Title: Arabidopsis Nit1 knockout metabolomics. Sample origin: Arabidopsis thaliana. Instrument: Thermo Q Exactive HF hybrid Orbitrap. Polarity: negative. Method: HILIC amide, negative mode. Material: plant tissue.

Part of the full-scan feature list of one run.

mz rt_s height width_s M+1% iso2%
446.1671 159 1.1e6 5 - -
303.8869 159 7.4e5 7 - -
231.9433 159 3.0e5 6 - -
200.0196 162 1.6e6 4 - -
116.9274 162 7.5e5 5 - -
110.9745 162 6.8e5 4 - -
182.0452 163 8.3e5 3 - -
254.0154 163 7.4e5 3 - -
231.9436 163 6.5e5 3 - -
61.5901 164 4.3e5 5 - -
396.1049 165 8.0e5 4 - -
162.9129 165 5.2e5 5 - -
62.3876 165 4.7e5 14 - -
286.8968 166 5.1e5 1 - -
415.0489 167 1.9e6 5 - -
381.0831 167 7.1e5 4 - -
128.0342 169 2.1e6 32 - -
337.1293 171 5.8e5 2 - -
162.9128 171 5.4e5 3 - -
269.9066 171 2.0e6 5 - -
240.9019 171 1.7e6 15 - -
213.9162 171 1.3e6 6 - -
324.0574 171 1.3e6 8 - -
103.9190 171 1.2e6 5 - -
245.0303 171 6.6e5 3 - -
149.9122 171 5.5e5 5 - -
193.9101 171 3.0e5 10 - -
242.8993 171 2.9e5 7 - -
61.4202 171 2.9e5 6 - -
217.0350 172 6.6e5 3 - -
62.5614 172 2.9e5 5 - -
212.0747 172 9.1e5 3 - -
385.1143 174 2.8e6 7 32 -
112.0297 174 8.4e5 8 - -
345.0464 174 6.5e5 7 - -
112.0273 175 1.6e6 7 - -
451.2021 175 1.0e6 2 - -
248.8941 175 5.9e5 2 - -
450.1985 176 3.8e6 7 - -
62.3989 176 6.6e5 4 - -
61.5902 176 2.9e5 4 - -
582.1836 177 1.1e6 4 - -
61.5791 177 6.7e5 6 - -
241.9108 179 3.8e6 2 - -
451.2017 179 8.0e5 2 - -
173.0084 179 3.3e5 8 - -
149.9121 179 3.6e5 6 - -
247.8923 181 3.7e5 5 - -
62.5874 181 2.0e6 12 - -
159.8859 181 5.8e5 10 - -
197.9058 181 3.1e5 9 - -
100.9324 182 3.0e5 8 - -
162.9129 183 5.8e5 8 - -
159.0290 183 3.1e5 3 - -
164.9371 183 2.9e5 7 - -
195.0518 184 1.7e6 2 - -
265.9122 184 1.2e6 8 - -
241.8917 184 3.5e5 32 - -
223.0358 184 3.5e5 4 - -
112.0457 184 3.4e5 4 - -
124.9829 185 2.6e6 43 - -
242.8994 185 3.0e5 4 - -
115.9195 185 2.8e5 6 - -
269.9066 189 1.6e6 4 - -
188.9034 189 9.2e5 2 - -
282.9023 189 8.0e5 4 - -
200.0196 189 7.9e5 3 - -
61.3955 190 1.8e6 7 - -
124.9829 191 3.2e6 24 - -
203.0193 191 1.6e6 5 - -
240.0361 191 1.4e6 5 - -
167.0342 191 9.6e5 2 - -
100.9324 191 7.9e5 2 - -
242.8993 191 3.7e5 10 - -
470.1306 191 3.6e5 7 - -
115.0025 191 3.5e5 3 - -
464.1777 192 7.1e5 5 - -
144.9224 192 2.8e5 6 - -
241.9107 192 3.8e6 5 - -
175.0240 192 2.7e6 5 - -
103.9190 192 1.5e6 13 - -
582.1832 192 2.7e5 3 - -
193.9101 193 5.7e5 7 - -
62.3987 193 6.9e5 2 - -
304.2461 193 4.0e5 3 - -
415.0490 194 8.9e5 6 - -
116.9274 194 6.7e5 7 - -
61.5901 196 3.7e5 3 - -
61.3949 196 2.2e6 6 - -
239.9035 197 1.4e6 29 - -
451.2020 197 8.6e5 7 - -
100.9324 197 3.4e5 4 - -
62.5614 197 3.1e5 3 - -
149.9122 197 7.2e5 3 - -
212.0044 197 7.5e5 5 - -
334.0109 198 7.1e5 5 - -
173.0085 199 2.8e5 3 - -
230.0127 199 7.5e5 3 - -
345.0467 200 6.8e5 4 - -
241.8916 200 3.4e5 9 - -
450.1992 200 3.9e6 9 - -
416.0838 200 3.6e6 6 - -
62.5872 200 2.4e6 16 - -
112.0295 200 3.4e5 4 - -
61.5903 202 3.6e5 7 - -
162.9129 202 7.4e5 9 - -
247.8923 202 7.0e5 10 - -
417.0872 202 7.0e5 5 - -
269.9067 203 1.7e6 2 - -
385.1143 203 1.1e6 3 - -
62.5878 203 2.1e6 7 - -
112.0275 203 6.6e5 6 - -
61.3954 204 2.1e6 9 - -
61.9835 205 3.9e6 2 - -
164.9372 205 3.5e5 9 - -
388.0889 205 3.6e5 5 - -
103.9190 206 1.6e6 9 - -
353.0861 206 3.3e5 9 - -
213.9162 206 2.3e6 18 - -
223.0357 206 1.9e6 5 - -
451.0706 207 7.0e5 4 - -
173.0084 207 3.5e5 6 - -
62.3989 207 7.0e5 19 - -
62.5614 207 3.6e5 3 - -
280.0465 208 6.7e5 3 - -
240.9019 208 2.0e6 13 - -
303.8870 209 2.0e6 8 - -
61.3953 210 2.1e6 5 - -
247.9475 210 3.8e6 75 - -
62.3877 210 3.9e5 4 - -
199.9013 210 3.4e5 5 - -
116.9274 211 1.2e6 3 - -
197.9059 211 1.2e6 7 - -
149.9121 211 7.9e5 3 - -
115.9195 211 7.9e5 4 - -
61.4202 211 3.8e5 5 - -
62.5879 212 1.7e6 3 - -
61.5901 212 3.9e5 4 - -
140.9675 213 3.5e6 1 - -
256.0463 213 1.2e6 2 - -
241.8917 213 4.2e5 3 - -
154.0137 213 3.8e6 2 - -
245.8948 213 3.7e6 24 - -
281.0702 213 3.6e6 1 - -
305.0703 213 3.6e6 2 - -
297.1379 213 2.3e6 2 - -
164.9855 213 2.1e6 2 - -
347.0793 213 2.1e6 2 - -
200.0195 213 1.5e6 2 - -
741.4724 213 1.4e6 1 - -
289.0204 213 1.4e6 2 - -
815.5009 213 1.2e6 1 - -
464.1777 213 8.5e5 4 - -
214.0353 213 7.9e5 1 - -
289.0566 213 7.7e5 1 - -
247.8923 213 5.7e5 2 - -
248.8938 213 3.7e5 2 - -
263.0159 214 3.0e6 5 - -
385.0895 214 1.4e6 7 - -
450.1990 214 1.3e6 7 - -
100.9323 214 1.2e6 2 - -
87.0075 214 7.0e5 5 - -
397.1464 214 5.6e5 9 - -
270.0480 214 4.1e5 1 - -
214.8796 214 1.9e6 10 - -
115.0025 214 1.2e6 5 - -
216.8765 214 5.7e5 10 - -
222.8296 214 4.5e5 5 - -
224.8267 214 4.2e5 6 - -
385.1143 215 1.4e6 15 20 -
218.1031 215 4.5e5 13 - -
254.9477 215 3.6e5 15 - -
168.8862 215 3.1e5 9 - -
144.9224 215 4.7e5 42 - -
197.8074 216 2.1e6 21 - -
195.8103 216 1.7e6 22 - -
322.0934 216 1.7e6 6 19 3
146.9650 216 1.3e6 10 - -
221.0452 216 1.1e6 7 13 -
199.8045 216 9.9e5 22 - -
142.9976 216 9.3e5 3 - -
129.0375 216 7.8e5 10 14 -
258.0428 216 2.8e5 5 10 -
129.0184 217 8.2e5 4 - -
100.9324 218 1.5e6 10 - -
115.0025 218 9.5e5 4 - -
101.0232 218 3.9e5 13 - -
297.1192 218 3.5e5 8 - -
61.9779 220 5.0e5 5 - -
203.9968 220 1.1e6 8 8 -
152.0344 220 7.2e5 15 9 -
226.0718 221 2.8e5 7 - -
132.8668 221 9.1e5 17 - -
147.0653 221 8.7e5 5 - -
134.8939 221 6.5e5 3 - -
161.0811 221 5.3e5 37 - -
111.0076 221 5.0e5 7 - -
115.0025 222 7.5e5 6 - -
301.0315 222 4.7e5 21 15 -
433.2085 222 1.0e6 8 25 6
